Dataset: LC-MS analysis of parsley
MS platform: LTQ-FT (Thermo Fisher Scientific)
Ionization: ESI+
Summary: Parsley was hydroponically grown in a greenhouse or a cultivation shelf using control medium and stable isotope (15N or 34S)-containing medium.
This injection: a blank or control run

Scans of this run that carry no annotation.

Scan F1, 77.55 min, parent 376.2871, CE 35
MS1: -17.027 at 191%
m/z=302.160, y=100
m/z=293.323, y=78
m/z=358.246, y=61
m/z=341.064, y=48
m/z=359.217, y=39
m/z=209.252, y=21
m/z=292.189, y=17
m/z=330.296, y=16
m/z=355.998, y=12
m/z=224.153, y=10
m/z=246.915, y=10
m/z=367.142, y=9
m/z=303.209, y=8
m/z=318.742, y=8
m/z=335.013, y=8
m/z=309.128, y=7
m/z=326.951, y=7
m/z=357.199, y=6

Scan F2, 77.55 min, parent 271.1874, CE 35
m/z=253.225, y=100
m/z=171.170, y=16
m/z=157.055, y=13
m/z=193.112, y=8
m/z=146.948, y=6
m/z=143.044, y=6
m/z=229.085, y=6
m/z=215.043, y=6
m/z=229.982, y=6
m/z=225.051, y=5
m/z=76.943, y=5
m/z=235.127, y=5
m/z=183.202, y=4
m/z=128.964, y=4
m/z=155.073, y=4
m/z=197.036, y=3
m/z=169.149, y=3
m/z=123.149, y=3

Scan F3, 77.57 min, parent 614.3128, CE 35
m/z=595.319, y=100
m/z=568.168, y=98
m/z=568.792, y=93
m/z=596.203, y=88
m/z=552.477, y=55
m/z=395.239, y=51
m/z=324.827, y=45
m/z=463.154, y=36
m/z=597.262, y=35
m/z=351.271, y=31
m/z=455.339, y=29
m/z=310.240, y=28
m/z=569.601, y=27
m/z=486.521, y=23
m/z=319.340, y=21
m/z=294.224, y=20
m/z=338.905, y=20
m/z=532.270, y=19

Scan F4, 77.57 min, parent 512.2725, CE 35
m/z=494.371, y=100
m/z=493.388, y=52
m/z=425.079, y=30
m/z=305.201, y=29
m/z=434.502, y=25
m/z=267.128, y=25
m/z=483.957, y=24
m/z=467.484, y=20
m/z=289.022, y=20
m/z=440.776, y=16
m/z=212.089, y=16
m/z=410.069, y=14
m/z=355.297, y=14
m/z=466.391, y=12
m/z=367.119, y=12
m/z=183.124, y=11
m/z=484.832, y=11
m/z=365.277, y=10

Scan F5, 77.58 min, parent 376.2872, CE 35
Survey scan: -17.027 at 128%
m/z=302.233, y=100
m/z=293.324, y=52
m/z=358.430, y=51
m/z=357.818, y=39
m/z=327.139, y=34
m/z=341.139, y=33
m/z=209.017, y=27
m/z=359.083, y=25
m/z=292.331, y=21
m/z=301.037, y=18
m/z=340.140, y=17
m/z=334.895, y=15
m/z=304.334, y=15
m/z=346.699, y=14
m/z=332.765, y=12
m/z=274.715, y=11
m/z=210.076, y=10
m/z=313.076, y=9

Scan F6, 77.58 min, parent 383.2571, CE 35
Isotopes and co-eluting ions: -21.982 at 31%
m/z=365.306, y=100
m/z=327.059, y=11
m/z=341.835, y=10
m/z=267.098, y=5
m/z=325.227, y=3
m/z=269.274, y=3
m/z=363.323, y=3
m/z=337.270, y=3
m/z=263.300, y=3
m/z=295.304, y=3
m/z=301.074, y=3
m/z=309.070, y=2
m/z=339.240, y=2
m/z=366.412, y=2
m/z=323.228, y=2
m/z=374.943, y=2

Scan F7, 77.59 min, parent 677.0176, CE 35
m/z=658.727, y=100
m/z=667.369, y=51
m/z=659.788, y=49
m/z=553.920, y=39
m/z=657.675, y=35
m/z=633.381, y=34
m/z=616.406, y=33
m/z=589.510, y=31
m/z=630.474, y=30
m/z=537.790, y=27
m/z=408.956, y=26
m/z=661.463, y=24
m/z=640.341, y=23
m/z=651.643, y=21
m/z=489.328, y=19
m/z=549.794, y=19
m/z=615.476, y=15
m/z=442.898, y=14

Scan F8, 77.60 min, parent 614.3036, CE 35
m/z=595.526, y=100
m/z=597.348, y=30
m/z=397.105, y=27
m/z=353.021, y=26
m/z=498.739, y=24
m/z=596.291, y=22
m/z=578.314, y=20
m/z=470.388, y=18
m/z=583.007, y=18
m/z=568.245, y=16
m/z=581.315, y=16
m/z=569.961, y=14
m/z=540.253, y=13
m/z=326.989, y=13
m/z=567.045, y=12
m/z=587.521, y=12
m/z=483.361, y=11
m/z=513.497, y=11

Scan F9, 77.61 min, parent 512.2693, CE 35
m/z=494.404, y=100
m/z=493.461, y=92
m/z=465.964, y=50
m/z=301.109, y=49
m/z=503.139, y=46
m/z=393.035, y=43
m/z=480.351, y=41
m/z=397.289, y=40
m/z=459.099, y=38
m/z=254.991, y=38
m/z=387.419, y=37
m/z=382.348, y=35
m/z=280.153, y=35
m/z=358.420, y=34
m/z=451.309, y=30
m/z=219.166, y=27
m/z=486.451, y=26
m/z=368.769, y=25

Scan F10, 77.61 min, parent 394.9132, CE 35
m/z=377.344, y=100
m/z=376.259, y=22
m/z=386.240, y=8
m/z=336.323, y=7
m/z=348.283, y=6
m/z=295.254, y=5
m/z=349.370, y=5
m/z=385.145, y=4
m/z=341.377, y=3
m/z=337.315, y=3
m/z=345.741, y=3
m/z=358.837, y=2
m/z=382.666, y=2
m/z=319.343, y=2
m/z=311.387, y=2
m/z=339.353, y=2
m/z=335.247, y=2
m/z=281.308, y=2

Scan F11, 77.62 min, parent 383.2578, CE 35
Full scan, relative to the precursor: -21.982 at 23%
m/z=365.333, y=100
m/z=341.920, y=8
m/z=327.221, y=8
m/z=364.290, y=5
m/z=337.318, y=3
m/z=325.236, y=3
m/z=295.316, y=2
m/z=367.287, y=2

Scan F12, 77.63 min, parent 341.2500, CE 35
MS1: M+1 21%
m/z=324.380, y=100
m/z=323.340, y=91
m/z=109.003, y=5
m/z=135.106, y=4
m/z=161.048, y=4
m/z=217.092, y=4
m/z=203.185, y=3
m/z=121.038, y=3
m/z=305.378, y=3
m/z=146.917, y=3
m/z=301.108, y=3
m/z=175.141, y=2
m/z=136.085, y=2
m/z=189.061, y=2
m/z=143.079, y=2

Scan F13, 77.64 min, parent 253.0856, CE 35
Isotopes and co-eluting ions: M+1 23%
m/z=151.047, y=100
m/z=238.097, y=19
m/z=225.216, y=15
m/z=129.093, y=10
m/z=197.168, y=10
m/z=235.138, y=7
m/z=152.114, y=7
m/z=239.091, y=5
m/z=169.050, y=5
m/z=176.930, y=5
m/z=217.275, y=5
m/z=167.215, y=4
m/z=174.913, y=4
m/z=179.202, y=4
m/z=207.217, y=4
m/z=157.037, y=3
m/z=103.031, y=3
m/z=155.123, y=3

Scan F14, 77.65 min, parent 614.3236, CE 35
m/z=595.823, y=100
m/z=596.508, y=94
m/z=605.380, y=58
m/z=595.172, y=30
m/z=446.152, y=30
m/z=379.432, y=28
m/z=309.132, y=27
m/z=554.525, y=27
m/z=567.537, y=25
m/z=537.056, y=25
m/z=571.959, y=23
m/z=253.167, y=23
m/z=577.866, y=22
m/z=303.152, y=21
m/z=540.417, y=19
m/z=568.156, y=19
m/z=569.245, y=18
m/z=460.029, y=17

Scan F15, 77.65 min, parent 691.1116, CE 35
m/z=672.559, y=100
m/z=655.603, y=28
m/z=645.237, y=25
m/z=607.410, y=24
m/z=673.450, y=24
m/z=594.808, y=21
m/z=426.961, y=20
m/z=629.368, y=18
m/z=317.026, y=17
m/z=645.970, y=16
m/z=612.316, y=16
m/z=631.362, y=16
m/z=522.192, y=15
m/z=641.076, y=15
m/z=455.197, y=14
m/z=408.877, y=14
m/z=664.750, y=13
m/z=682.116, y=13

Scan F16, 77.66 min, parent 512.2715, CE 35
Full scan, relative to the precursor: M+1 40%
m/z=494.404, y=100
m/z=340.271, y=43
m/z=495.375, y=42
m/z=489.723, y=42
m/z=220.993, y=40
m/z=470.776, y=38
m/z=502.919, y=35
m/z=471.521, y=29
m/z=364.307, y=27
m/z=493.345, y=27
m/z=378.765, y=26
m/z=455.389, y=22
m/z=480.282, y=21
m/z=443.797, y=19
m/z=315.683, y=18
m/z=313.238, y=18
m/z=484.426, y=17
m/z=372.167, y=16

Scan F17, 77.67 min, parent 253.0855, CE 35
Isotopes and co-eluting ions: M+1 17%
m/z=151.008, y=100
m/z=225.138, y=17
m/z=235.117, y=14
m/z=237.988, y=14
m/z=129.020, y=12
m/z=197.167, y=7
m/z=151.990, y=6
m/z=232.191, y=5
m/z=167.087, y=5
m/z=217.215, y=5
m/z=174.839, y=4
m/z=193.180, y=4
m/z=105.063, y=3
m/z=224.172, y=3
m/z=211.082, y=3
m/z=169.048, y=3
m/z=177.099, y=3
m/z=103.034, y=3

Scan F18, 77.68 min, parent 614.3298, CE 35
m/z=596.353, y=100
m/z=595.488, y=38
m/z=568.417, y=27
m/z=597.467, y=21
m/z=551.550, y=18
m/z=593.364, y=16
m/z=554.486, y=16
m/z=583.832, y=15
m/z=381.415, y=15
m/z=537.528, y=14
m/z=604.741, y=14
m/z=569.526, y=13
m/z=377.207, y=13
m/z=603.943, y=13
m/z=578.417, y=13
m/z=605.644, y=12
m/z=365.375, y=12
m/z=465.855, y=12

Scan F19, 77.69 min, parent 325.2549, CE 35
m/z=269.137, y=100
m/z=307.247, y=36
m/z=268.185, y=23
m/z=247.256, y=11
m/z=185.138, y=4
m/z=171.090, y=3
m/z=169.096, y=3
m/z=225.249, y=3
m/z=213.136, y=3
m/z=157.107, y=3
m/z=150.984, y=3
m/z=120.981, y=3
m/z=109.117, y=3
m/z=95.009, y=3
m/z=131.045, y=2
m/z=183.083, y=2
m/z=123.093, y=2
m/z=316.175, y=2

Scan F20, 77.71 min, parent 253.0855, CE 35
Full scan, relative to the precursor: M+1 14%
m/z=151.026, y=100
m/z=235.186, y=15
m/z=151.973, y=11
m/z=128.967, y=10
m/z=225.073, y=9
m/z=238.124, y=9
m/z=197.120, y=6
m/z=179.101, y=6
m/z=166.939, y=5
m/z=174.943, y=5
m/z=207.207, y=5
m/z=217.113, y=4
m/z=185.105, y=4
m/z=165.096, y=4
m/z=127.021, y=3
m/z=121.060, y=3
m/z=105.143, y=2
m/z=103.110, y=2

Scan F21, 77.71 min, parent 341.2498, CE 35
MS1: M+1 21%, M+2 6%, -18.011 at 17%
m/z=323.266, y=100
m/z=135.120, y=4
m/z=121.112, y=4
m/z=305.325, y=3
m/z=149.130, y=3
m/z=161.044, y=2
m/z=147.081, y=2
m/z=108.999, y=2

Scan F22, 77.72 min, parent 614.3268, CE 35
m/z=596.303, y=100
m/z=563.026, y=30
m/z=595.433, y=30
m/z=389.278, y=23
m/z=555.487, y=19
m/z=581.650, y=19
m/z=553.571, y=15
m/z=550.846, y=15
m/z=221.233, y=15
m/z=568.216, y=14
m/z=369.333, y=12
m/z=578.051, y=12
m/z=325.356, y=11
m/z=509.509, y=11
m/z=423.977, y=11
m/z=567.419, y=10
m/z=335.219, y=10
m/z=497.092, y=9

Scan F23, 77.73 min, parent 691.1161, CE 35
m/z=672.575, y=100
m/z=673.648, y=68
m/z=651.573, y=30
m/z=645.097, y=29
m/z=634.882, y=28
m/z=632.064, y=25
m/z=544.316, y=23
m/z=664.062, y=21
m/z=350.214, y=17
m/z=661.229, y=12
m/z=555.286, y=12
m/z=527.452, y=12
m/z=515.084, y=12
m/z=479.511, y=11
m/z=587.317, y=11
m/z=662.917, y=10
m/z=621.620, y=9
m/z=534.575, y=9

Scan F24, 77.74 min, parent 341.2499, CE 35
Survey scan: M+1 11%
m/z=323.260, y=100
m/z=247.301, y=5
m/z=135.111, y=4
m/z=121.059, y=3
m/z=305.286, y=3
m/z=149.095, y=3
m/z=147.045, y=2
m/z=109.127, y=2
m/z=217.099, y=2

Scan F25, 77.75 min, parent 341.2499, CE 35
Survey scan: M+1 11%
m/z=325.307, y=100
m/z=307.280, y=4

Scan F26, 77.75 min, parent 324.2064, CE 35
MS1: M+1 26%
m/z=268.170, y=100
m/z=212.113, y=4

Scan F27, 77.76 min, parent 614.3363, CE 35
m/z=596.488, y=100
m/z=595.373, y=64
m/z=604.675, y=26
m/z=597.362, y=17
m/z=572.825, y=15
m/z=331.280, y=14
m/z=416.343, y=13
m/z=591.734, y=13
m/z=398.399, y=13
m/z=482.238, y=12
m/z=609.154, y=12
m/z=577.977, y=12
m/z=539.731, y=11
m/z=278.107, y=10
m/z=549.453, y=10
m/z=364.405, y=10
m/z=553.280, y=9
m/z=524.724, y=8

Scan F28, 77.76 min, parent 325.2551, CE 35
m/z=269.267, y=100
m/z=307.300, y=36
m/z=268.209, y=35
m/z=247.292, y=12
m/z=289.184, y=5
m/z=267.316, y=4
m/z=109.005, y=3
m/z=169.107, y=3
m/z=171.173, y=3
m/z=249.214, y=3
m/z=95.015, y=3
m/z=185.142, y=3
m/z=225.182, y=3
m/z=183.149, y=2
m/z=155.032, y=2
m/z=213.153, y=2
m/z=173.144, y=2
m/z=283.134, y=2

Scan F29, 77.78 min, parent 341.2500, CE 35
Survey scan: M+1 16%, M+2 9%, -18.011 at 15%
m/z=323.263, y=100
m/z=247.297, y=6
m/z=135.112, y=4
m/z=121.061, y=3
m/z=109.094, y=3
m/z=149.146, y=3
m/z=305.294, y=3
m/z=161.065, y=2

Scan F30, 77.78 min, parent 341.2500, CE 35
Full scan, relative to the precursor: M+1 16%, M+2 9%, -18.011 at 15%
m/z=325.305, y=100
m/z=307.338, y=4

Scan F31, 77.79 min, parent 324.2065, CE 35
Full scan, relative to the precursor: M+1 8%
m/z=268.163, y=100
m/z=212.191, y=2

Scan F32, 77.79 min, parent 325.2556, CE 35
m/z=269.276, y=100
m/z=307.265, y=39
m/z=268.179, y=26
m/z=247.246, y=11
m/z=157.013, y=4
m/z=211.122, y=3
m/z=267.108, y=3
m/z=170.998, y=3
m/z=109.010, y=3
m/z=169.172, y=3
m/z=185.158, y=3
m/z=225.092, y=3
m/z=213.222, y=2
m/z=289.207, y=2
m/z=165.015, y=2
m/z=121.074, y=2
m/z=223.205, y=2

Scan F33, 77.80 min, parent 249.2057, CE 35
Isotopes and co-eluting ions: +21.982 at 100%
m/z=173.129, y=100
m/z=114.947, y=36
m/z=117.067, y=13
m/z=231.107, y=12
m/z=174.858, y=10
m/z=100.955, y=10
m/z=208.068, y=9
m/z=135.004, y=7
m/z=221.950, y=5
m/z=193.117, y=5
m/z=221.129, y=5
m/z=190.974, y=4
m/z=137.054, y=4
m/z=205.104, y=3
m/z=225.954, y=3
m/z=73.070, y=3
m/z=133.142, y=3
m/z=228.740, y=2

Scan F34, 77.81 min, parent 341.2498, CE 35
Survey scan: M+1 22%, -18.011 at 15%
m/z=325.294, y=100
m/z=307.245, y=3

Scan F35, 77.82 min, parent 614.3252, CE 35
m/z=596.428, y=100
m/z=595.380, y=79
m/z=605.655, y=47
m/z=581.547, y=41
m/z=554.499, y=31
m/z=590.805, y=28
m/z=553.593, y=28
m/z=597.196, y=27
m/z=569.802, y=27
m/z=279.152, y=27
m/z=377.067, y=26
m/z=567.476, y=25
m/z=493.374, y=22
m/z=578.529, y=22
m/z=385.312, y=21
m/z=568.344, y=21
m/z=585.561, y=18
m/z=547.770, y=17

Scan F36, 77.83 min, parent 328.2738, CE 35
m/z=310.302, y=100
m/z=309.683, y=31
m/z=286.715, y=9
m/z=282.313, y=8
m/z=311.066, y=6
m/z=250.237, y=5
m/z=249.216, y=5
m/z=292.309, y=4
m/z=268.038, y=3
m/z=129.121, y=3
m/z=213.205, y=3
m/z=155.136, y=3
m/z=214.194, y=3
m/z=227.229, y=3
m/z=228.253, y=2
m/z=96.993, y=2
m/z=319.336, y=2
m/z=271.311, y=2

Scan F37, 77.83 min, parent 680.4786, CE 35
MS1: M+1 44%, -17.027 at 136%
m/z=663.588, y=100
m/z=662.698, y=84
m/z=508.440, y=72
m/z=620.250, y=50
m/z=635.334, y=50
m/z=623.173, y=37
m/z=581.741, y=35
m/z=645.503, y=30
m/z=665.475, y=30
m/z=553.754, y=29
m/z=671.809, y=25
m/z=626.411, y=24
m/z=638.894, y=23
m/z=433.498, y=22
m/z=636.605, y=22
m/z=527.789, y=21
m/z=640.600, y=19
m/z=660.394, y=18

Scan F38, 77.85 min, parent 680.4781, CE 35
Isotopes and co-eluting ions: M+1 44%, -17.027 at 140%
m/z=662.010, y=100
m/z=662.662, y=55
m/z=636.895, y=51
m/z=621.514, y=43
m/z=638.862, y=40
m/z=652.635, y=38
m/z=671.498, y=35
m/z=620.588, y=34
m/z=253.272, y=33
m/z=602.184, y=33
m/z=657.046, y=32
m/z=551.461, y=30
m/z=492.327, y=26
m/z=365.399, y=26
m/z=431.121, y=26
m/z=623.793, y=24
m/z=254.238, y=24
m/z=579.575, y=23

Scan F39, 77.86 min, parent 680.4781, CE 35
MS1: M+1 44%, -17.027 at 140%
m/z=663.436, y=100
m/z=522.389, y=46
m/z=671.897, y=40
m/z=640.166, y=39
m/z=652.876, y=36
m/z=495.669, y=33
m/z=664.260, y=26
m/z=551.188, y=26
m/z=592.703, y=25
m/z=503.603, y=21
m/z=485.290, y=20
m/z=637.811, y=18
m/z=489.237, y=16
m/z=635.881, y=16
m/z=645.290, y=15
m/z=425.258, y=15
m/z=635.092, y=13
m/z=487.146, y=13

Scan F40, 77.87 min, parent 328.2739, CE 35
m/z=310.247, y=100
m/z=309.122, y=10
m/z=213.973, y=7
m/z=311.245, y=6
m/z=250.227, y=5
m/z=282.272, y=5
m/z=228.148, y=3
m/z=131.000, y=3
m/z=200.054, y=3
m/z=143.040, y=3
m/z=251.899, y=3
m/z=227.093, y=2
m/z=156.139, y=2
m/z=314.069, y=2
m/z=304.739, y=2
m/z=144.086, y=2

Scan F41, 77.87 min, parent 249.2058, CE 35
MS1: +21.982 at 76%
m/z=173.039, y=100
m/z=114.969, y=27
m/z=231.066, y=20
m/z=117.021, y=13
m/z=174.837, y=8
m/z=100.955, y=7
m/z=193.088, y=6
m/z=191.010, y=5
m/z=208.036, y=5
m/z=137.079, y=4
m/z=189.054, y=4
m/z=203.107, y=2
m/z=226.000, y=2
m/z=227.056, y=2
m/z=205.056, y=2

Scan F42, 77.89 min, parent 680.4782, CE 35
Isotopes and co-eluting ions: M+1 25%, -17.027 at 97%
m/z=661.975, y=100
m/z=662.865, y=31
m/z=637.573, y=30
m/z=672.524, y=22
m/z=643.262, y=14
m/z=634.038, y=12
m/z=658.531, y=12
m/z=639.231, y=12
m/z=539.204, y=11
m/z=647.760, y=11
m/z=358.073, y=11
m/z=536.270, y=10
m/z=383.889, y=10
m/z=614.605, y=10
m/z=592.651, y=10
m/z=581.018, y=9
m/z=671.168, y=9
m/z=652.384, y=9

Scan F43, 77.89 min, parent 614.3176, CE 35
m/z=595.516, y=100
m/z=596.461, y=91
m/z=554.337, y=52
m/z=568.082, y=46
m/z=575.545, y=37
m/z=525.494, y=36
m/z=342.134, y=34
m/z=573.327, y=33
m/z=541.904, y=31
m/z=429.296, y=29
m/z=432.075, y=28
m/z=569.600, y=26
m/z=502.287, y=24
m/z=594.376, y=23
m/z=523.770, y=22
m/z=581.497, y=21
m/z=441.167, y=20
m/z=468.074, y=20

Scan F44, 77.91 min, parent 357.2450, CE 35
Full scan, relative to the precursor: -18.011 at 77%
m/z=339.306, y=100
m/z=263.277, y=17
m/z=316.030, y=14
m/z=245.287, y=12
m/z=321.247, y=6
m/z=315.324, y=5
m/z=105.049, y=5
m/z=347.696, y=5
m/z=325.362, y=3
m/z=297.137, y=3
m/z=213.203, y=2
m/z=118.950, y=2

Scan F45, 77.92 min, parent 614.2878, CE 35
m/z=595.453, y=100
m/z=596.477, y=45
m/z=567.761, y=30
m/z=568.444, y=26
m/z=537.298, y=26
m/z=581.403, y=25
m/z=597.470, y=21
m/z=604.747, y=21
m/z=481.953, y=19
m/z=571.733, y=13
m/z=554.275, y=12
m/z=457.229, y=11
m/z=408.048, y=11
m/z=471.158, y=11
m/z=397.285, y=10
m/z=590.497, y=10
m/z=441.330, y=10
m/z=553.206, y=10

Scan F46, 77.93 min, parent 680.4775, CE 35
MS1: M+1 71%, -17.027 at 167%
m/z=662.107, y=100
m/z=634.162, y=23
m/z=427.221, y=19
m/z=670.697, y=15
m/z=578.458, y=12
m/z=631.176, y=10
m/z=291.281, y=9
m/z=568.248, y=9
m/z=644.458, y=8
m/z=492.575, y=8
m/z=408.195, y=8
m/z=567.315, y=8
m/z=650.224, y=7
m/z=619.797, y=7
m/z=577.544, y=7
m/z=397.105, y=7
m/z=452.234, y=6
m/z=669.331, y=6

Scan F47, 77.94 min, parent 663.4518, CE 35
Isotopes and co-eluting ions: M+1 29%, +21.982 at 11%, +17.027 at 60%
m/z=608.460, y=100
m/z=607.356, y=69
m/z=552.483, y=42
m/z=551.278, y=35
m/z=646.232, y=5
m/z=496.528, y=4
m/z=219.224, y=4
m/z=495.533, y=4

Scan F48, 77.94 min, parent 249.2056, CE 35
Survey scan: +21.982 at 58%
m/z=173.115, y=100
m/z=231.113, y=24
m/z=115.031, y=17
m/z=117.056, y=13
m/z=208.155, y=11
m/z=203.139, y=8
m/z=213.189, y=8
m/z=193.031, y=7
m/z=100.972, y=5
m/z=221.183, y=4
m/z=175.039, y=4
m/z=191.056, y=4
m/z=189.002, y=3
m/z=207.172, y=3
m/z=94.968, y=3
m/z=97.085, y=3
m/z=165.090, y=3

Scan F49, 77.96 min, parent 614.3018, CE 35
m/z=596.433, y=100
m/z=595.319, y=57
m/z=605.474, y=38
m/z=485.665, y=19
m/z=395.296, y=16
m/z=568.072, y=15
m/z=578.341, y=12
m/z=584.953, y=12
m/z=551.520, y=11
m/z=550.490, y=10
m/z=577.195, y=10
m/z=443.426, y=9
m/z=533.171, y=9
m/z=421.403, y=8
m/z=471.363, y=8
m/z=585.641, y=8
m/z=467.381, y=7
m/z=599.142, y=7

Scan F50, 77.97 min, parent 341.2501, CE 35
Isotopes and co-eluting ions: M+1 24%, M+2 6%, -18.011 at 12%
m/z=324.266, y=100
m/z=323.252, y=54
m/z=121.103, y=5
m/z=135.111, y=4
m/z=333.076, y=4
m/z=305.367, y=2
m/z=109.107, y=2

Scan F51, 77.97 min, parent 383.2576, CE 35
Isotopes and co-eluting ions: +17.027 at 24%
m/z=365.260, y=100
m/z=327.151, y=16
m/z=341.959, y=12
m/z=337.118, y=6
m/z=347.398, y=4
m/z=341.359, y=4
m/z=354.788, y=3
m/z=325.294, y=3
m/z=253.064, y=2
m/z=307.151, y=2
m/z=285.027, y=2

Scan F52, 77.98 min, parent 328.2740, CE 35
m/z=310.269, y=100
m/z=309.241, y=10
m/z=250.082, y=8
m/z=286.903, y=6
m/z=282.336, y=5
m/z=214.023, y=5
m/z=130.017, y=5
m/z=311.173, y=4
m/z=227.955, y=4
m/z=251.983, y=4
m/z=129.142, y=3
m/z=142.997, y=3
m/z=292.313, y=3
m/z=97.048, y=3
m/z=305.925, y=2
m/z=226.738, y=2
m/z=300.351, y=2
m/z=155.169, y=2

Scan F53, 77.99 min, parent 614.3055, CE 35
m/z=595.649, y=100
m/z=596.570, y=60
m/z=568.050, y=39
m/z=549.532, y=35
m/z=397.134, y=25
m/z=580.246, y=23
m/z=425.370, y=22
m/z=568.931, y=21
m/z=511.318, y=21
m/z=550.148, y=21
m/z=554.807, y=20
m/z=423.331, y=19
m/z=577.743, y=19
m/z=402.822, y=17
m/z=481.571, y=15
m/z=468.286, y=15
m/z=553.486, y=15
m/z=578.657, y=15

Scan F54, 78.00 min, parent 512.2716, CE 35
m/z=494.233, y=100
m/z=493.528, y=84
m/z=466.527, y=32
m/z=475.096, y=23
m/z=476.696, y=19
m/z=452.156, y=17
m/z=503.054, y=16
m/z=445.986, y=15
m/z=392.305, y=15
m/z=424.415, y=14
m/z=398.320, y=14
m/z=405.028, y=13
m/z=448.075, y=12
m/z=472.255, y=11
m/z=488.956, y=11
m/z=391.075, y=10
m/z=293.359, y=10
m/z=347.313, y=10

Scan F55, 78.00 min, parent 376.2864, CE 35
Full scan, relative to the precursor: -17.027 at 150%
m/z=359.160, y=100
m/z=358.198, y=88
m/z=341.349, y=61
m/z=302.195, y=49
m/z=334.894, y=27
m/z=330.263, y=26
m/z=293.340, y=25
m/z=320.198, y=20
m/z=318.283, y=19
m/z=227.289, y=17
m/z=276.055, y=17
m/z=208.957, y=15
m/z=271.972, y=14
m/z=205.123, y=13
m/z=316.062, y=13
m/z=339.924, y=13
m/z=277.226, y=8
m/z=135.067, y=8

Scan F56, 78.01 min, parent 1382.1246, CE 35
m/z=1363.561, y=100
m/z=1333.660, y=80
m/z=1298.644, y=72
m/z=1362.297, y=63

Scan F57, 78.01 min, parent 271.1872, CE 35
m/z=253.239, y=100
m/z=157.200, y=13
m/z=171.163, y=7
m/z=143.010, y=6
m/z=229.257, y=6
m/z=197.130, y=6
m/z=193.170, y=5
m/z=230.002, y=5
m/z=215.155, y=5
m/z=111.137, y=4
m/z=235.245, y=4
m/z=123.005, y=4
m/z=183.123, y=3
m/z=249.244, y=3
m/z=213.094, y=3
m/z=119.102, y=3
m/z=225.207, y=3
m/z=129.173, y=3

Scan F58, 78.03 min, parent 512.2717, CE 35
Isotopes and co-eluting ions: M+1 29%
m/z=494.375, y=100
m/z=493.308, y=41
m/z=496.364, y=37
m/z=470.941, y=24
m/z=465.078, y=24
m/z=451.405, y=24
m/z=294.347, y=23
m/z=377.903, y=22
m/z=258.301, y=19
m/z=348.928, y=19
m/z=441.101, y=19
m/z=289.208, y=18
m/z=479.817, y=18
m/z=436.990, y=17
m/z=440.057, y=17
m/z=423.171, y=14
m/z=449.991, y=13
m/z=371.699, y=11

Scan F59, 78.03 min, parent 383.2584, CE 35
m/z=365.391, y=100
m/z=327.129, y=11
m/z=364.655, y=10
m/z=295.019, y=8
m/z=337.223, y=6
m/z=342.027, y=6
m/z=323.317, y=4
m/z=341.405, y=4
m/z=325.276, y=3
m/z=305.261, y=3
m/z=311.207, y=2
m/z=309.320, y=2
m/z=368.690, y=2

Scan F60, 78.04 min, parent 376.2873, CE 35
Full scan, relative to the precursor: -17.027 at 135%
m/z=359.117, y=100
m/z=358.307, y=68
m/z=355.941, y=24
m/z=357.380, y=20
m/z=327.254, y=19
m/z=300.245, y=17
m/z=302.221, y=15
m/z=124.071, y=14
m/z=367.036, y=13
m/z=283.209, y=12
m/z=127.055, y=12
m/z=190.929, y=11
m/z=334.410, y=10
m/z=335.115, y=10
m/z=340.404, y=9
m/z=325.041, y=9
m/z=352.836, y=9
m/z=271.125, y=9
